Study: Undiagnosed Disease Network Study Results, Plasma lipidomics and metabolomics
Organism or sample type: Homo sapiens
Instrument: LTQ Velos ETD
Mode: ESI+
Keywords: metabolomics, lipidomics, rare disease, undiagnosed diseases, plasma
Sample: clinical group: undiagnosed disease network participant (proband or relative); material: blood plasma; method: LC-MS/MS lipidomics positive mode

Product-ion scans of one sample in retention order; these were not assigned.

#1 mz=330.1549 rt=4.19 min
{116.0263 : 134; 145.1132 : 90; 186.0705 : 315; 187.0697 : 38; 198.1525 : 54; 207.1145 : 999; 241.2756 : 38; 243.0753 : 38; 245.0447 : 31; 258.1634 : 53; 268.2313 : 174; 269.1845 : 56; 270.0860 : 55; 272.2142 : 101; 289.0514 : 73; 294.9077 : 77; 311.1961 : 83; 312.3255 : 129; 313.1478 : 351; 321.1578 : 43}

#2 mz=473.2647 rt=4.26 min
{245.1950 : 34; 251.2086 : 35; 257.1996 : 34; 287.1461 : 35; 300.9965 : 53; 313.1923 : 42; 343.1760 : 44; 353.3816 : 48; 359.2630 : 41; 363.2330 : 47; 371.1888 : 98; 375.1912 : 57; 377.2541 : 96; 379.2655 : 42; 413.2675 : 60; 415.1845 : 57; 419.2435 : 135; 427.3043 : 79; 437.1947 : 505; 445.3008 : 48; 455.2555 : 999; 456.2872 : 87}

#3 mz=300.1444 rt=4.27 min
{97.0154 : 51; 123.0428 : 72; 137.0375 : 45; 138.0257 : 111; 165.0227 : 76; 176.0547 : 54; 188.1805 : 154; 198.1257 : 104; 201.1651 : 34; 212.1075 : 153; 215.1169 : 96; 230.8097 : 50; 236.2032 : 33; 240.0241 : 80; 254.1598 : 208; 255.8712 : 99; 258.0594 : 115; 260.0037 : 36; 264.2080 : 127; 269.8410 : 41; 282.1801 : 631; 283.0322 : 999}

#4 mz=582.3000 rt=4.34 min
{92.9277 : 59; 174.8036 : 65; 225.1795 : 54; 317.2217 : 52; 439.1298 : 221; 463.1366 : 71; 480.3853 : 67; 495.1914 : 999; 510.3625 : 61; 555.1633 : 70}

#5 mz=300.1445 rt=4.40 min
{103.0063 : 157; 106.0402 : 86; 107.9289 : 56; 123.1633 : 113; 125.0336 : 82; 138.1089 : 55; 139.1003 : 77; 143.9259 : 92; 176.0488 : 70; 180.0424 : 42; 190.9530 : 50; 193.1005 : 259; 216.1022 : 70; 237.1092 : 58; 241.1594 : 47; 242.1404 : 130; 250.3125 : 170; 254.1727 : 198; 263.9857 : 137; 282.1893 : 617; 283.1670 : 999; 284.1768 : 44}

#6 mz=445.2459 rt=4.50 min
{104.0325 : 39; 138.9925 : 43; 144.8853 : 51; 145.1044 : 115; 180.2161 : 42; 284.8691 : 82; 300.1451 : 203; 301.1469 : 78; 326.8530 : 53; 331.0813 : 45; 343.1335 : 54; 344.2941 : 39; 356.9014 : 175; 359.4083 : 44; 376.2668 : 45; 385.3134 : 84; 399.3242 : 104; 405.7894 : 197; 409.3088 : 132; 415.7859 : 108; 427.3210 : 234; 445.2442 : 999}

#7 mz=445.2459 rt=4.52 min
{223.2123 : 35; 313.2035 : 60; 314.1813 : 31; 315.0593 : 55; 325.1893 : 43; 340.8711 : 38; 343.1540 : 36; 347.1616 : 60; 385.1494 : 119; 387.1519 : 42; 391.3197 : 80; 399.2863 : 55; 401.2178 : 69; 404.4785 : 31; 409.2767 : 376; 417.3441 : 41; 426.4025 : 133; 427.2728 : 999; 428.3576 : 79; 429.0228 : 325}

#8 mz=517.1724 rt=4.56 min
{136.8752 : 46; 357.1479 : 35; 359.1988 : 39; 369.1904 : 33; 387.2186 : 53; 391.2287 : 36; 403.2593 : 88; 407.2638 : 32; 409.2991 : 36; 419.0824 : 35; 425.2970 : 37; 429.1166 : 40; 453.2281 : 39; 455.3161 : 45; 457.1518 : 100; 463.2584 : 86; 473.0958 : 35; 481.2377 : 254; 489.7551 : 46; 499.2647 : 999; 500.2641 : 31; 508.6569 : 54}

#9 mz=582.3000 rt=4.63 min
{485.0470 : 47; 493.8233 : 61; 495.2344 : 999; 519.3207 : 32; 546.6460 : 31; 547.4315 : 32; 563.8451 : 95; 564.6188 : 118; 565.3844 : 44; 582.3084 : 75}

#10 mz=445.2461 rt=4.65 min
{101.9480 : 75; 133.1207 : 94; 136.0245 : 88; 145.1041 : 107; 162.0453 : 98; 228.8584 : 72; 300.1446 : 223; 343.1308 : 140; 356.8987 : 274; 403.1125 : 84; 405.7888 : 324; 409.3127 : 148; 415.7854 : 157; 416.2585 : 85; 427.3201 : 226; 430.1789 : 89; 432.2471 : 82; 445.2461 : 999}

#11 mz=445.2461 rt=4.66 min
{165.0225 : 88; 189.0893 : 45; 197.1330 : 40; 314.9236 : 58; 329.1924 : 63; 332.2275 : 38; 341.0580 : 41; 357.1796 : 67; 360.1625 : 48; 381.3839 : 48; 383.7539 : 37; 385.3242 : 191; 389.1724 : 53; 399.3268 : 113; 401.3481 : 53; 409.3400 : 263; 410.1668 : 85; 426.5121 : 110; 427.3024 : 999; 428.8691 : 524; 436.7255 : 90; 445.2524 : 91}

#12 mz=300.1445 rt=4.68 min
{106.1126 : 40; 165.1390 : 80; 181.1090 : 45; 199.1643 : 98; 201.0115 : 50; 202.0802 : 44; 212.0970 : 60; 214.1687 : 47; 216.1461 : 91; 234.1151 : 45; 239.2184 : 54; 240.2486 : 138; 243.2646 : 109; 244.0787 : 118; 254.1904 : 77; 255.2356 : 43; 257.3062 : 61; 265.2219 : 91; 272.9037 : 98; 282.2919 : 999; 283.1952 : 830; 284.0732 : 47}

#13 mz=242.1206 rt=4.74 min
{96.0072 : 94; 99.0357 : 149; 114.0876 : 39; 127.9238 : 65; 139.0686 : 43; 149.0366 : 89; 157.1508 : 40; 178.1202 : 150; 180.0916 : 44; 183.1881 : 80; 195.2000 : 38; 199.0524 : 79; 199.8477 : 93; 201.0338 : 108; 210.2530 : 221; 224.2359 : 999; 225.2628 : 225}

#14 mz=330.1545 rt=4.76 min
{130.9302 : 39; 145.0139 : 136; 165.0430 : 38; 169.1774 : 35; 186.0677 : 413; 188.1056 : 41; 207.0183 : 999; 213.0827 : 35; 226.2753 : 32; 258.1000 : 92; 268.1416 : 369; 269.2784 : 181; 271.1726 : 39; 272.1454 : 52; 295.0707 : 34; 298.1635 : 38; 301.2970 : 43; 302.2339 : 110; 303.1414 : 42; 311.3724 : 117; 312.2213 : 135; 313.1714 : 263}

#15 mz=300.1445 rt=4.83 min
{124.9996 : 82; 151.0125 : 105; 158.0262 : 41; 163.9186 : 63; 168.0306 : 42; 169.0712 : 58; 176.0691 : 55; 177.0497 : 45; 187.0193 : 52; 192.0894 : 36; 212.2213 : 48; 226.1440 : 67; 240.0818 : 100; 241.0546 : 80; 241.9780 : 43; 244.2524 : 68; 254.1831 : 312; 258.0819 : 51; 259.0938 : 104; 265.2662 : 45; 282.1298 : 495; 283.0496 : 999}

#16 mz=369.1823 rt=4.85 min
{109.1013 : 31; 147.1171 : 41; 175.0156 : 49; 184.1697 : 63; 257.0575 : 160; 277.9526 : 33; 279.9508 : 43; 313.1201 : 999; 318.8564 : 311; 327.0785 : 41; 328.8529 : 151; 338.8351 : 53; 369.1837 : 81}

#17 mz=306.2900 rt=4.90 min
{125.1001 : 519; 138.1286 : 88; 196.1593 : 149; 198.9336 : 114; 214.0633 : 102; 223.8034 : 53; 234.1852 : 98; 243.1273 : 82; 244.2844 : 90; 246.2206 : 53; 248.2502 : 271; 255.0863 : 73; 260.0181 : 153; 263.2451 : 141; 264.1008 : 188; 270.2739 : 66; 271.3083 : 122; 278.2515 : 125; 278.9056 : 558; 288.1685 : 648; 289.2111 : 999; 296.0358 : 66}

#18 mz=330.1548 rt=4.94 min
{73.0516 : 33; 123.9724 : 36; 145.0681 : 97; 177.0001 : 37; 185.9967 : 299; 197.0571 : 56; 207.0897 : 999; 242.1598 : 45; 254.1044 : 47; 258.0390 : 85; 267.1908 : 33; 268.1787 : 465; 269.3268 : 204; 272.1648 : 69; 287.9942 : 45; 294.2885 : 38; 295.1637 : 43; 302.9667 : 48; 311.3135 : 156; 312.1903 : 169; 313.1430 : 317; 314.9223 : 39}

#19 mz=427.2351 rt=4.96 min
{111.0708 : 67; 129.0276 : 182; 140.8996 : 42; 184.9334 : 38; 255.1556 : 51; 269.1440 : 999; 282.3287 : 41; 287.2236 : 213; 307.0388 : 38; 315.2413 : 69; 328.9026 : 126; 340.0359 : 38; 343.2258 : 180; 347.0743 : 38; 364.8264 : 60; 367.2848 : 89; 369.3336 : 101; 383.1740 : 94; 384.1656 : 38; 409.2880 : 926; 410.3159 : 175; 418.4413 : 94}

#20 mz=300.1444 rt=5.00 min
{89.9290 : 65; 91.0021 : 32; 97.1048 : 34; 99.0542 : 61; 106.1210 : 156; 119.0307 : 37; 149.0829 : 34; 159.0222 : 51; 172.1778 : 42; 194.2120 : 49; 195.1126 : 106; 197.0863 : 38; 225.0224 : 76; 236.0185 : 106; 240.1891 : 121; 241.3053 : 32; 254.2481 : 38; 259.1217 : 34; 264.3276 : 107; 265.2686 : 130; 282.2128 : 563; 283.2088 : 999}

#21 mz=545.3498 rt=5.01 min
{96.0806 : 999; 97.0839 : 349; 164.9286 : 37; 394.0916 : 54; 485.1095 : 33}

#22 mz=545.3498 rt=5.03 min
{295.2430 : 59; 355.1228 : 87; 367.1085 : 61; 385.0885 : 74; 415.2002 : 67; 447.0695 : 95; 449.2735 : 111; 450.1725 : 158; 459.8209 : 81; 467.0911 : 58; 471.3042 : 94; 485.2287 : 277; 487.0014 : 312; 489.1512 : 202; 499.4220 : 61; 501.2503 : 134; 502.9642 : 59; 509.2747 : 86; 517.8637 : 99; 526.3640 : 180; 527.2822 : 999; 528.3494 : 125}

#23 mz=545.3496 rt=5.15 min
{185.1384 : 58; 313.2733 : 49; 321.2431 : 58; 352.3997 : 62; 367.1340 : 72; 373.2897 : 60; 404.2604 : 106; 415.1902 : 73; 417.8064 : 56; 429.2983 : 49; 440.3007 : 68; 447.2229 : 61; 460.1508 : 56; 461.3335 : 63; 485.1243 : 415; 487.0560 : 308; 501.5332 : 85; 509.4054 : 234; 526.5052 : 118; 527.3863 : 999; 528.3402 : 146; 533.7798 : 51}

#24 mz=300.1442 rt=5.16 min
{105.9342 : 103; 128.1213 : 340; 159.0915 : 158; 168.0810 : 114; 175.1834 : 96; 176.0372 : 129; 205.1789 : 99; 209.8490 : 127; 239.0205 : 143; 240.1158 : 480; 241.1920 : 122; 244.1967 : 101; 253.0612 : 246; 253.9814 : 171; 254.9069 : 135; 258.1574 : 284; 259.1261 : 111; 264.2862 : 404; 266.2581 : 97; 282.2569 : 997; 283.2610 : 999; 291.1222 : 125}

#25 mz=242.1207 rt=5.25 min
{88.0723 : 41; 119.1096 : 32; 124.0666 : 31; 129.1660 : 105; 136.1124 : 136; 140.1176 : 45; 164.1517 : 108; 178.8108 : 42; 182.0547 : 413; 183.1693 : 94; 184.0752 : 317; 186.8818 : 69; 196.1705 : 187; 198.0527 : 68; 201.0989 : 163; 214.1544 : 227; 224.1986 : 999; 225.2323 : 360}

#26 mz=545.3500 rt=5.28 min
{154.0059 : 91; 246.1728 : 151; 300.2969 : 130; 323.1528 : 99; 342.2724 : 140; 388.9507 : 97; 415.1531 : 224; 443.7150 : 149; 447.2163 : 153; 461.0376 : 102; 471.1783 : 144; 473.2004 : 101; 485.2585 : 437; 487.2732 : 173; 489.2214 : 114; 501.4430 : 170; 507.3160 : 154; 509.3156 : 348; 517.5493 : 89; 526.6964 : 118; 527.3158 : 999; 528.5175 : 229}

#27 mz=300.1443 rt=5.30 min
{83.9987 : 33; 100.0557 : 68; 101.0447 : 87; 106.0340 : 142; 114.0953 : 111; 137.1719 : 94; 168.0119 : 225; 173.8875 : 82; 191.1837 : 126; 213.2417 : 49; 214.9325 : 87; 240.0693 : 138; 240.7591 : 64; 243.2838 : 160; 254.2694 : 51; 255.2872 : 91; 258.2812 : 155; 259.1752 : 76; 263.8622 : 59; 266.1423 : 51; 282.1707 : 999; 283.2155 : 884}

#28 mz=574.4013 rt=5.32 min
{92.0544 : 561; 95.0847 : 596; 96.0072 : 650; 215.9189 : 541; 277.2132 : 663; 314.1591 : 552; 407.7911 : 999; 435.2205 : 569; 455.1929 : 838; 497.7226 : 601; 513.5657 : 603}

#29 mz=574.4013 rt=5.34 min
{295.2828 : 87; 378.0015 : 120; 386.1199 : 124; 400.1582 : 121; 401.9850 : 109; 453.1531 : 149; 473.3746 : 90; 475.9953 : 178; 486.0904 : 83; 489.0954 : 220; 507.6504 : 86; 511.3518 : 172; 514.3414 : 89; 516.2142 : 158; 528.3093 : 125; 538.4050 : 165; 539.2385 : 132; 542.4006 : 127; 546.5393 : 83; 555.3511 : 999; 556.4343 : 873; 557.3896 : 654}

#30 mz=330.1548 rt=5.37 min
{144.1290 : 38; 144.9928 : 75; 165.0412 : 47; 186.0851 : 387; 187.1081 : 63; 188.0783 : 36; 207.0084 : 999; 245.2825 : 64; 253.1322 : 67; 258.1151 : 51; 268.2155 : 395; 269.2899 : 275; 272.2670 : 133; 302.9531 : 59; 311.3294 : 46; 312.2472 : 151; 313.1883 : 195}

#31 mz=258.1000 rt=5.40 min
{71.0944 : 85; 109.1268 : 60; 121.0293 : 57; 130.0242 : 109; 143.0886 : 59; 145.8514 : 133; 147.0462 : 76; 157.9339 : 75; 159.1424 : 52; 168.1937 : 46; 173.0655 : 54; 183.1679 : 62; 186.1072 : 93; 197.9968 : 86; 200.1051 : 54; 202.0154 : 100; 217.2745 : 80; 223.0310 : 67; 230.0532 : 85; 240.2649 : 999; 241.2490 : 986; 243.2860 : 139}

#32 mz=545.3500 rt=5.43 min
{183.9814 : 155; 303.2668 : 262; 307.3230 : 140; 339.0963 : 145; 344.3251 : 126; 353.1405 : 221; 387.2579 : 122; 408.8135 : 192; 413.0876 : 115; 415.2210 : 159; 424.9564 : 226; 447.2188 : 178; 477.1376 : 128; 485.1626 : 452; 487.1290 : 512; 494.4629 : 240; 499.2647 : 127; 501.1898 : 119; 509.2938 : 252; 526.3538 : 207; 527.3527 : 999; 528.4559 : 240}

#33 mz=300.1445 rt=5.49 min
{106.1032 : 117; 117.0263 : 206; 127.1394 : 128; 156.0008 : 74; 161.8533 : 80; 168.0160 : 221; 188.0781 : 111; 194.0964 : 84; 194.9253 : 105; 201.9466 : 90; 212.2500 : 85; 226.1920 : 101; 229.2048 : 170; 240.2839 : 248; 241.1563 : 322; 258.2567 : 80; 265.1877 : 147; 268.0311 : 94; 272.1828 : 147; 280.2610 : 70; 282.1634 : 769; 283.1541 : 999}

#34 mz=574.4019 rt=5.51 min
{307.1995 : 77; 325.2820 : 58; 385.3321 : 74; 399.3257 : 85; 430.9251 : 61; 443.0569 : 85; 455.2883 : 114; 474.3867 : 105; 487.3239 : 67; 488.7028 : 103; 511.3044 : 74; 514.1901 : 80; 516.2941 : 87; 528.3494 : 88; 530.2568 : 92; 537.3250 : 170; 538.2811 : 165; 539.2538 : 117; 555.4380 : 601; 556.2860 : 999; 557.2347 : 598; 565.0234 : 78}

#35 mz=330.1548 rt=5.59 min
{130.9658 : 37; 145.0844 : 90; 169.2079 : 43; 180.9424 : 37; 182.1632 : 59; 186.0135 : 340; 187.0515 : 40; 207.1085 : 999; 241.1729 : 32; 245.1758 : 30; 253.2952 : 42; 256.2767 : 52; 258.1226 : 71; 268.2400 : 396; 269.3155 : 209; 272.0674 : 105; 295.2289 : 43; 313.3065 : 279}

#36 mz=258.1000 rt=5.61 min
{81.1174 : 47; 121.9916 : 41; 122.9726 : 41; 141.1312 : 101; 151.0918 : 65; 161.1149 : 70; 162.1786 : 65; 185.1935 : 50; 186.1346 : 59; 189.8632 : 109; 196.1055 : 55; 197.9911 : 396; 199.1456 : 55; 200.1114 : 65; 205.2137 : 114; 212.0292 : 55; 214.1699 : 172; 215.0141 : 48; 215.9688 : 323; 217.0194 : 74; 240.1814 : 460; 241.1270 : 999}

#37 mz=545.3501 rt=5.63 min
{133.0888 : 72; 181.0435 : 65; 296.2694 : 89; 311.0128 : 66; 325.2617 : 88; 361.2795 : 164; 399.1541 : 65; 413.3088 : 79; 415.5082 : 148; 447.3118 : 85; 457.2682 : 93; 460.2706 : 287; 482.3109 : 186; 485.2451 : 424; 489.3330 : 114; 506.9285 : 80; 509.4700 : 97; 517.6859 : 99; 526.4576 : 163; 527.3883 : 999; 528.4512 : 264; 536.3623 : 74}

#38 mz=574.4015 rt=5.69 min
{277.2702 : 88; 377.2190 : 128; 385.3958 : 115; 417.3908 : 89; 438.3099 : 104; 453.2278 : 114; 459.3628 : 110; 477.0938 : 104; 487.3833 : 116; 488.9466 : 90; 511.4156 : 166; 514.2106 : 129; 516.3610 : 158; 520.4077 : 101; 529.3979 : 83; 538.3906 : 146; 539.4275 : 124; 541.4529 : 131; 545.4794 : 85; 555.4463 : 808; 556.3540 : 999; 557.4293 : 461}

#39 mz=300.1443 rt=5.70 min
{98.0722 : 162; 109.0322 : 77; 152.1909 : 39; 155.0325 : 92; 165.0233 : 130; 168.0931 : 181; 195.1108 : 38; 211.0371 : 182; 211.7717 : 103; 222.2261 : 87; 223.2390 : 102; 239.9050 : 50; 254.1015 : 213; 259.0104 : 177; 264.1678 : 264; 265.2050 : 223; 282.1720 : 672; 283.1123 : 999}

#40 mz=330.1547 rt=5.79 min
{124.0288 : 54; 144.9432 : 89; 166.0995 : 33; 185.9734 : 241; 207.0643 : 999; 254.1052 : 70; 256.1805 : 36; 258.1301 : 46; 268.2938 : 423; 269.2930 : 171; 270.1905 : 40; 272.2129 : 86; 287.6898 : 59; 311.1679 : 72; 312.2582 : 198; 313.2051 : 605}

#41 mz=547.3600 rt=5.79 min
{133.0865 : 469; 134.0892 : 250; 160.8576 : 209; 163.8897 : 238; 203.8956 : 205; 217.0314 : 201; 226.8272 : 225; 284.8712 : 999; 306.8506 : 568; 311.3592 : 239; 319.0636 : 220; 320.1179 : 233; 321.3135 : 243; 321.8569 : 208; 369.1389 : 273; 377.7439 : 210; 404.7203 : 242; 429.0116 : 236; 449.1026 : 254; 455.1895 : 375; 488.9561 : 206; 529.4234 : 673}

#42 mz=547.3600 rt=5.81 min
{263.7773 : 42; 325.2180 : 40; 373.3589 : 54; 385.2605 : 41; 391.3172 : 43; 433.3410 : 49; 435.2045 : 42; 449.0016 : 126; 486.5082 : 66; 487.3360 : 172; 488.2492 : 56; 489.2289 : 106; 493.4448 : 69; 511.3319 : 123; 512.4025 : 47; 519.9404 : 43; 528.4371 : 46; 529.3403 : 999; 530.2510 : 546; 538.1785 : 245; 538.8571 : 91; 547.3609 : 223}

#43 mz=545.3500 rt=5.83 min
{184.0871 : 109; 223.0443 : 181; 249.1149 : 276; 267.1553 : 118; 295.3556 : 305; 320.2561 : 221; 359.2643 : 165; 384.9539 : 224; 421.4876 : 240; 431.5016 : 168; 461.0095 : 274; 469.1932 : 284; 471.3753 : 215; 485.2697 : 236; 487.3749 : 385; 489.1674 : 260; 497.3648 : 355; 501.4291 : 224; 509.4322 : 999; 526.6359 : 951; 527.4747 : 922; 528.2706 : 513}

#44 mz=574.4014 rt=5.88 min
{260.1744 : 90; 267.7422 : 87; 353.2326 : 83; 375.1205 : 127; 378.2204 : 109; 399.3056 : 91; 429.3357 : 97; 431.3234 : 96; 455.1165 : 123; 462.3269 : 100; 487.4022 : 199; 511.1879 : 130; 514.5887 : 106; 528.4486 : 80; 537.4395 : 239; 538.2215 : 224; 539.3238 : 140; 555.3452 : 674; 556.3478 : 999; 557.3438 : 474; 566.0092 : 109; 574.4011 : 525}

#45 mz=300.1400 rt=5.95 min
{109.0833 : 71; 152.0856 : 120; 157.0852 : 90; 160.8379 : 88; 167.9427 : 136; 171.9174 : 99; 193.1281 : 91; 211.1169 : 44; 228.2169 : 51; 231.8606 : 99; 238.2540 : 76; 241.1650 : 298; 242.1636 : 65; 243.1354 : 222; 246.1660 : 147; 254.2557 : 547; 258.2547 : 77; 264.2532 : 222; 265.1841 : 154; 268.1745 : 80; 282.2477 : 866; 283.1350 : 999}

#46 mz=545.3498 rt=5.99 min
{164.1106 : 154; 341.1561 : 38; 355.3914 : 52; 359.1915 : 70; 415.4600 : 176; 447.4117 : 77; 453.8186 : 297; 485.1493 : 56; 491.9016 : 41; 501.2213 : 41; 509.4343 : 101; 527.3417 : 999; 528.2652 : 214}

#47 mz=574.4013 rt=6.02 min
{273.0493 : 203; 374.2126 : 280; 377.1214 : 230; 403.3662 : 159; 420.1777 : 281; 435.4309 : 145; 437.4542 : 246; 453.2649 : 160; 454.2194 : 238; 459.3637 : 413; 463.4938 : 183; 470.2468 : 185; 487.2272 : 999; 516.8309 : 206; 520.4802 : 181; 522.2952 : 167; 529.2383 : 269; 538.0803 : 333; 539.1164 : 191; 555.3555 : 414; 556.5026 : 489; 557.5658 : 428}

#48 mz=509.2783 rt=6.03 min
{453.2028 : 857; 454.2810 : 79; 491.3514 : 124; 509.2851 : 999}

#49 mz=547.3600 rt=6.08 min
{183.9388 : 53; 265.2635 : 42; 341.2785 : 75; 343.2396 : 42; 387.4705 : 45; 405.3094 : 91; 431.2668 : 46; 446.9851 : 43; 449.0590 : 83; 459.2321 : 46; 479.2051 : 93; 484.7536 : 49; 487.2474 : 334; 488.5313 : 57; 489.2258 : 49; 493.4233 : 59; 511.2581 : 245; 515.5424 : 46; 528.4650 : 121; 529.3962 : 999; 530.3616 : 673; 538.4526 : 126}

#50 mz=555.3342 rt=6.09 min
{133.0893 : 738; 220.9508 : 624; 241.7450 : 639; 275.1190 : 852; 293.1778 : 565; 315.3758 : 721; 359.8856 : 607; 366.0851 : 593; 375.1465 : 756; 398.9114 : 616; 453.2537 : 772; 460.2562 : 718; 521.5604 : 746; 538.3664 : 999}

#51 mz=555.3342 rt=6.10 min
{367.2540 : 53; 383.4085 : 64; 425.3276 : 64; 439.2467 : 60; 441.2792 : 55; 447.4532 : 57; 457.2906 : 110; 459.4085 : 65; 461.4328 : 55; 463.2395 : 55; 470.2492 : 60; 487.4124 : 60; 495.1259 : 111; 495.9077 : 52; 497.3282 : 102; 501.4500 : 64; 518.8942 : 77; 519.5375 : 200; 536.4182 : 59; 537.3918 : 999; 538.3369 : 392; 546.9734 : 128}

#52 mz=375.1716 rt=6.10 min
{263.0469 : 415; 319.1094 : 999; 375.1724 : 615}

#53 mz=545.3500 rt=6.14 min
{181.1713 : 67; 247.2252 : 52; 267.1746 : 76; 271.2853 : 104; 278.2258 : 63; 299.2307 : 64; 322.3189 : 51; 361.2878 : 59; 379.4194 : 72; 402.4419 : 53; 407.3778 : 53; 415.3549 : 100; 425.1734 : 88; 457.2751 : 100; 481.4461 : 75; 482.7696 : 54; 483.7648 : 83; 486.2692 : 52; 487.3847 : 221; 513.2915 : 114; 527.3514 : 999; 527.9933 : 71}

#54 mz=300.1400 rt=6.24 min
{81.0830 : 35; 98.9321 : 74; 113.0259 : 105; 157.0944 : 78; 167.9106 : 52; 195.1808 : 136; 197.2105 : 96; 199.0987 : 70; 203.1718 : 119; 223.0597 : 225; 226.2150 : 53; 229.2762 : 86; 236.2825 : 99; 254.1859 : 115; 272.1084 : 109; 282.1879 : 764; 283.1277 : 999; 284.0561 : 97}

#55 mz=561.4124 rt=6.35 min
{281.2249 : 73; 283.2375 : 37; 337.1923 : 711; 339.2299 : 311; 451.1179 : 207; 499.3499 : 30; 501.3790 : 32; 503.2534 : 61; 525.3386 : 65; 542.4550 : 59; 543.3417 : 999; 544.3367 : 189}

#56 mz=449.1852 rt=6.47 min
{146.9240 : 101; 164.9480 : 37; 242.9854 : 999; 413.3082 : 42; 417.1006 : 323; 430.3261 : 43; 431.3331 : 114}

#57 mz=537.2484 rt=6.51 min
{112.0720 : 225; 124.9580 : 237; 133.0860 : 372; 149.0430 : 264; 194.2265 : 237; 206.0706 : 217; 223.8955 : 227; 255.1567 : 580; 256.1618 : 656; 256.7358 : 274; 282.0505 : 478; 283.1896 : 344; 284.1931 : 331; 339.2504 : 999; 343.2553 : 251; 361.2731 : 398; 435.1194 : 348}

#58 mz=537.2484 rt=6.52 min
{239.1402 : 72; 255.1884 : 138; 256.2082 : 75; 283.2090 : 75; 339.3512 : 88; 343.2962 : 76; 361.1919 : 78; 365.2686 : 49; 379.3818 : 56; 395.3012 : 52; 409.3214 : 89; 437.5161 : 63; 477.2117 : 126; 479.1988 : 378; 500.4437 : 53; 501.3745 : 192; 504.0853 : 109; 518.4311 : 211; 519.4098 : 999; 520.1736 : 205; 528.1226 : 343; 528.9606 : 56}

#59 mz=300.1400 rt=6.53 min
{83.0203 : 441; 106.0239 : 87; 167.1074 : 75; 169.1931 : 88; 171.0782 : 95; 179.0805 : 167; 181.0628 : 125; 195.0262 : 131; 222.7836 : 100; 237.1243 : 222; 240.0443 : 622; 241.0986 : 78; 244.8141 : 137; 247.0815 : 102; 254.2664 : 322; 256.2073 : 186; 258.0980 : 100; 269.1684 : 146; 282.3534 : 951; 283.1896 : 999; 284.0355 : 207; 300.1442 : 870}

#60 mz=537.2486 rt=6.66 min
{221.0916 : 47; 239.9963 : 50; 255.1188 : 65; 256.2123 : 62; 339.2898 : 122; 343.2444 : 105; 361.2365 : 120; 379.2024 : 111; 395.0923 : 49; 423.1966 : 55; 428.7726 : 59; 437.2113 : 54; 477.1952 : 133; 478.4271 : 56; 479.2491 : 245; 491.4238 : 53; 501.4256 : 175; 504.0343 : 48; 518.4057 : 205; 519.3494 : 999; 520.1193 : 223; 528.4112 : 373}

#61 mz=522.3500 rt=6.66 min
{184.0313 : 579; 185.0111 : 279; 186.0375 : 158; 375.2994 : 35; 457.3619 : 217; 458.3649 : 201; 467.3712 : 157; 468.3339 : 188; 485.3521 : 314; 486.4447 : 360; 503.3669 : 275; 504.3350 : 999; 504.9472 : 31}

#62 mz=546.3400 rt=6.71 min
{104.1068 : 435; 105.1102 : 140; 184.0734 : 999; 185.0770 : 331; 186.0778 : 219; 528.3344 : 109; 546.3459 : 418}

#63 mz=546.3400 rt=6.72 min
{183.9836 : 371; 184.9802 : 133; 185.9938 : 54; 526.2661 : 39; 527.2501 : 993; 528.2387 : 999; 529.2506 : 263}
